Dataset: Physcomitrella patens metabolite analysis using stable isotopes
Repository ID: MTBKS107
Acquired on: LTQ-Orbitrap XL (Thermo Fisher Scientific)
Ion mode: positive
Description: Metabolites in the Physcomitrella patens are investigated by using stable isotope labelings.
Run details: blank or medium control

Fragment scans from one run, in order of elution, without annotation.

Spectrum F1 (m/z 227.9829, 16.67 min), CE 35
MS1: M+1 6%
mass/charge:
187.031
intensity:
100

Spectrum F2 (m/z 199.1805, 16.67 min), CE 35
mass/charge:
74.085 127.035 153.150 157.982 181.193 183.898
intensity:
61 3 9 100 13 4

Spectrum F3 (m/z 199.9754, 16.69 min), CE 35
mass/charge:
74.095 158.022 158.991 160.048
intensity:
8 26 100 6

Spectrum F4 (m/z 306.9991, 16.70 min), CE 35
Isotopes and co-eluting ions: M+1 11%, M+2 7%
mass/charge:
266.000 289.024
intensity:
100 5

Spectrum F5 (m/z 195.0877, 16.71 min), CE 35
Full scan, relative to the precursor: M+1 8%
mass/charge:
138.135 139.069 152.186 154.958 173.024 178.034 179.170
intensity:
39 95 4 100 4 10 5

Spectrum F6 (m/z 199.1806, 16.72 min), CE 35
mass/charge:
74.093 117.095 127.012 152.988 157.980 181.233 183.978
intensity:
53 5 5 5 100 15 4

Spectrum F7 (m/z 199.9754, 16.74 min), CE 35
mass/charge:
74.078 100.118 155.053 158.161 158.996 159.950
intensity:
8 3 5 33 100 7

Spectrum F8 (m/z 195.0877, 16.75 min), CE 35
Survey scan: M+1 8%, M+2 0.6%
mass/charge:
138.035 139.162 151.089 152.021 155.017 178.052 179.022
intensity:
35 100 3 5 98 13 6

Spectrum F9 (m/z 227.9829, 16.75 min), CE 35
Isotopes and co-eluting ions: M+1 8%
mass/charge:
186.958 210.169
intensity:
100 3

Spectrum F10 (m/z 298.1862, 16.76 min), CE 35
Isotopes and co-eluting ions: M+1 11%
mass/charge:
235.103 253.075 256.944
intensity:
3 100 4

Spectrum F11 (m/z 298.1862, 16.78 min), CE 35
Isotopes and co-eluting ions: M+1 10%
mass/charge:
235.064 253.199 254.223 255.791 257.005 257.932 280.939 282.124
intensity:
3 100 10 11 5 4 20 4

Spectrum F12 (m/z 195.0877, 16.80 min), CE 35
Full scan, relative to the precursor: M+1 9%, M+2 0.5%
mass/charge:
138.077 139.077 152.200 155.067 172.975 178.030 179.015
intensity:
31 100 4 89 5 13 8

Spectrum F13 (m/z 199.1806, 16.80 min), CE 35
mass/charge:
74.098 117.135 127.140 153.045 158.014 163.105 181.211 183.979
intensity:
60 4 5 5 100 5 18 3

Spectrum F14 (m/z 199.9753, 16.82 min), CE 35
mass/charge:
74.086 158.051 159.036 159.965 181.077
intensity:
8 29 100 6 3

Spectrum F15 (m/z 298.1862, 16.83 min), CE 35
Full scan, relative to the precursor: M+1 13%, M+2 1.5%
mass/charge:
253.125 257.144 280.124
intensity:
100 3 3

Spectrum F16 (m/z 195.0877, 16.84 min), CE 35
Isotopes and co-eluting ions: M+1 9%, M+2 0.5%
mass/charge:
139.181 154.945 172.886 178.106 179.116
intensity:
81 100 4 10 5

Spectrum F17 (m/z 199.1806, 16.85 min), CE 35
mass/charge:
117.096 127.033 153.016 158.005 163.168 181.112 183.938
intensity:
6 4 5 100 4 16 4

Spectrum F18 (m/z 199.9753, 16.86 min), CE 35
mass/charge:
74.108 155.154 158.078 158.953 160.034
intensity:
6 4 27 100 6

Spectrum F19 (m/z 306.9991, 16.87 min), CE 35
mass/charge:
265.850 289.074
intensity:
100 4

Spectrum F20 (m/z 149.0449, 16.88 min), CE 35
mass/charge:
121.125 133.019
intensity:
5 100

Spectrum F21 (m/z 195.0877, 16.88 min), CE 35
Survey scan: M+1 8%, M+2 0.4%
mass/charge:
138.095 139.081 152.106 154.903 172.890 175.792 178.131
intensity:
32 100 4 98 3 4 9

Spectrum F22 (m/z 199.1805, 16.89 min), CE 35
mass/charge:
74.090 100.015 127.012 153.165 157.996 163.122 181.115 183.983
intensity:
67 23 4 6 100 5 22 4

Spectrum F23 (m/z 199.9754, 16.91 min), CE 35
mass/charge:
74.075 155.080 158.963 159.963 183.010
intensity:
8 5 100 9 4

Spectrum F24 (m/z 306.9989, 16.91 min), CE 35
mass/charge:
265.868
intensity:
100

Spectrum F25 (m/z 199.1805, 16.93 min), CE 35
mass/charge:
74.091 117.086 127.018 153.069 157.975 163.153 181.112
intensity:
75 6 4 4 100 5 16

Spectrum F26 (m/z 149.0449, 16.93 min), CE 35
mass/charge:
121.124 133.008
intensity:
6 100

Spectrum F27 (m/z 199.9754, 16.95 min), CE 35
mass/charge:
155.039 158.017 158.981 160.086
intensity:
6 24 100 8

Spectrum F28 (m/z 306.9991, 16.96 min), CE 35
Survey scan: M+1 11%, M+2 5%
mass/charge:
265.941 283.710 288.999
intensity:
100 8 5

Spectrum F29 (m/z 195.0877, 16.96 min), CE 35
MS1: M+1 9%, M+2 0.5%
mass/charge:
138.109 139.104 155.009 172.991 178.067 179.154
intensity:
30 100 92 9 11 6

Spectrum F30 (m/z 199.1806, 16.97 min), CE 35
mass/charge:
74.048 100.138 126.986 153.140 158.066 163.119 181.127 183.867
intensity:
57 22 5 6 100 3 16 3

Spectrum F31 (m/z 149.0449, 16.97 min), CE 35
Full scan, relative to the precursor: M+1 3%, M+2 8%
mass/charge:
121.130 133.034
intensity:
4 100

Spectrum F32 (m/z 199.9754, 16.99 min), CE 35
mass/charge:
74.078 100.098 155.044 158.129 159.031 159.961 181.133 182.999
intensity:
7 3 5 30 100 5 3 3

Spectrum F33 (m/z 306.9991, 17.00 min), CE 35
mass/charge:
265.880 289.162
intensity:
100 4

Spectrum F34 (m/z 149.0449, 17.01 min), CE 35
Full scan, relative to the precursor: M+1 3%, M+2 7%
mass/charge:
121.054 133.041
intensity:
4 100

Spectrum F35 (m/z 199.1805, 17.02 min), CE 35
mass/charge:
100.128 126.939 153.182 157.074 158.025 163.135 181.170 184.020
intensity:
28 5 7 4 100 4 18 5

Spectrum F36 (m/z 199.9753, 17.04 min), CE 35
mass/charge:
100.078 154.978 158.124 158.982 160.039 181.044 183.018
intensity:
3 5 32 100 6 3 3

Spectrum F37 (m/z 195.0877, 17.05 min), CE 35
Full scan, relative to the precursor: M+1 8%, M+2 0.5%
mass/charge:
138.143 139.092 151.067 151.909 154.898 173.001 178.062 179.099
intensity:
36 100 4 4 99 4 16 8

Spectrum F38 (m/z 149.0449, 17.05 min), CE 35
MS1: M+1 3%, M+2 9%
mass/charge:
121.162 133.041
intensity:
8 100

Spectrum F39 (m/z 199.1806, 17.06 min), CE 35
mass/charge:
100.076 117.059 127.049 153.048 157.093 157.992 163.090 181.141 184.028
intensity:
24 6 5 5 5 100 4 16 4

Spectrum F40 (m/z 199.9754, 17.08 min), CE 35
mass/charge:
74.108 100.106 155.162 158.111 159.010 159.954
intensity:
8 3 4 31 100 6

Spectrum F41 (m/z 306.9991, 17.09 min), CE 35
mass/charge:
265.911 288.961
intensity:
100 6

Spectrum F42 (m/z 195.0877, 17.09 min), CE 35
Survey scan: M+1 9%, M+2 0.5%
mass/charge:
111.077 138.165 139.130 152.110 155.059 173.006 178.146 179.220
intensity:
4 35 98 4 100 8 14 8

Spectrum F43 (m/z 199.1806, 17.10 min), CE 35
mass/charge:
74.051 100.036 126.945 153.123 158.007 181.126 184.009
intensity:
57 20 7 7 100 15 4

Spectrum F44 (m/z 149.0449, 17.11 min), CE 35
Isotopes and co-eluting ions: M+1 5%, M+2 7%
mass/charge:
121.195 133.021
intensity:
4 100

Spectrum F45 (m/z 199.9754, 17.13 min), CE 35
mass/charge:
74.088 159.002 176.907
intensity:
6 100 4

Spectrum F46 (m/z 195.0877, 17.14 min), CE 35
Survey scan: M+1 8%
mass/charge:
138.167 139.137 150.843 154.981 173.024 178.009 179.083
intensity:
37 98 4 100 6 13 6

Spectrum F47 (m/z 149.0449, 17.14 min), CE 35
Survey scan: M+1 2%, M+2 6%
mass/charge:
133.013
intensity:
100

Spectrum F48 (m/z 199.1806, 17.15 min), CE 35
mass/charge:
74.106 100.074 153.141 158.026 181.232 183.919
intensity:
54 22 5 100 16 4

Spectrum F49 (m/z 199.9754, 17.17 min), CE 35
mass/charge:
100.054 155.144 158.104 159.013 159.947
intensity:
3 5 34 100 7

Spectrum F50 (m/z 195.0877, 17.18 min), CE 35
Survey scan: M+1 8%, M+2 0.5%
mass/charge:
134.170 138.085 139.166 155.030 173.003 178.056 179.022
intensity:
4 29 93 100 5 12 6

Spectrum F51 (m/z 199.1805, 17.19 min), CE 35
mass/charge:
74.070 100.026 117.095 126.990 153.183 158.024 181.121 183.934
intensity:
61 22 6 4 5 100 18 3

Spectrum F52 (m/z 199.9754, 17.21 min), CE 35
mass/charge:
74.048 100.019 155.034 158.162 158.991 159.945 176.846 183.127
intensity:
8 3 5 37 100 7 3 3

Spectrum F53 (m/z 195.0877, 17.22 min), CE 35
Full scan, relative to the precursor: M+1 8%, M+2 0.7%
mass/charge:
138.115 139.065 154.991 173.092 178.194 179.076
intensity:
28 100 76 5 8 6

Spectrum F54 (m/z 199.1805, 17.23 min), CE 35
mass/charge:
100.048 127.068 153.134 156.924 158.001 163.168 181.146
intensity:
21 4 8 4 100 4 15

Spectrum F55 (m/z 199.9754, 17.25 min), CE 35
mass/charge:
155.048 158.018 159.003 159.993 176.875
intensity:
3 27 100 6 3

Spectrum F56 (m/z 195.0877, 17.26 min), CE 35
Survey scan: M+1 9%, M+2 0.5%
mass/charge:
138.076 139.085 151.042 152.042 154.961 178.101 179.033
intensity:
34 100 3 5 94 8 5

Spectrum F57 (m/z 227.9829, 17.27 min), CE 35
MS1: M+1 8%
mass/charge:
186.916
intensity:
100

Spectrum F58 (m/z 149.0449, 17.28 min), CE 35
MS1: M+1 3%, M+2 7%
mass/charge:
121.218 133.019
intensity:
5 100

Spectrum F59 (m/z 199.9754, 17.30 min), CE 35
mass/charge:
155.095 158.021 159.003 159.991
intensity:
3 28 100 7

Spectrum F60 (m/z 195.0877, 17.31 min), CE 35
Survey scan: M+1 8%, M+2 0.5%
mass/charge:
138.113 139.122 155.078 172.914 178.111
intensity:
38 100 92 5 12

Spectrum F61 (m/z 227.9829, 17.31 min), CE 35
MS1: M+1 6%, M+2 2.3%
mass/charge:
187.039 209.234
intensity:
100 3

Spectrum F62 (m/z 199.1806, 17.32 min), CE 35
mass/charge:
74.095 100.038 117.140 127.036 153.060 158.070 181.017 183.949
intensity:
60 20 5 5 4 100 15 4

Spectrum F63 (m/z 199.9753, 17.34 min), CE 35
mass/charge:
100.064 155.112 158.102 159.019 159.991
intensity:
3 4 33 100 7

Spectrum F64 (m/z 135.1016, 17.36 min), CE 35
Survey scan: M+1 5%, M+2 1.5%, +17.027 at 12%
mass/charge:
89.120 107.122 117.150
intensity:
100 19 66

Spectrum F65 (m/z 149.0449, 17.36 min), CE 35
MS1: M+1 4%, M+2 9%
mass/charge:
107.158 121.248 133.141
intensity:
4 5 100

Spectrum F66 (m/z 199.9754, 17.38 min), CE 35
mass/charge:
155.150 158.152 159.002 160.017 181.029
intensity:
4 31 100 7 3

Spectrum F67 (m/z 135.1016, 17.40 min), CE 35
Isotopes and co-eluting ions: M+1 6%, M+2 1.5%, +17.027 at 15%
mass/charge:
73.091 89.042 107.124 117.075
intensity:
52 100 14 58

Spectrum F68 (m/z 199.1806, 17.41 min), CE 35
mass/charge:
117.102 127.082 153.141 157.131 158.032 162.971 181.061 184.108
intensity:
5 6 5 5 100 3 13 4

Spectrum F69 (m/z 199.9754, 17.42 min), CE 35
mass/charge:
155.151 158.137 159.022 160.024
intensity:
6 33 100 8

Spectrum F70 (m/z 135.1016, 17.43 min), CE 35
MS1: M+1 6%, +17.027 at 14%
mass/charge:
73.105 89.101 117.071
intensity:
57 100 66

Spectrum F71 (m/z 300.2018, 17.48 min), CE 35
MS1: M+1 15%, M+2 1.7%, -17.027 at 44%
mass/charge:
258.875 282.146 283.199
intensity:
8 3 100

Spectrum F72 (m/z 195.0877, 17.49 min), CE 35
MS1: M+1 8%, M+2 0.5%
mass/charge:
138.114 139.106 152.075 155.027 172.951 178.111 179.143
intensity:
34 96 5 100 4 11 4

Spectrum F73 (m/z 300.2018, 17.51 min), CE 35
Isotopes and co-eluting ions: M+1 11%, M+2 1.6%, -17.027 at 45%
mass/charge:
258.899 283.195 284.230
intensity:
5 100 6

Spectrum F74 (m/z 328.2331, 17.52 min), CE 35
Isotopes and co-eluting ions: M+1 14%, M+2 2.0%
mass/charge:
283.196
intensity:
100
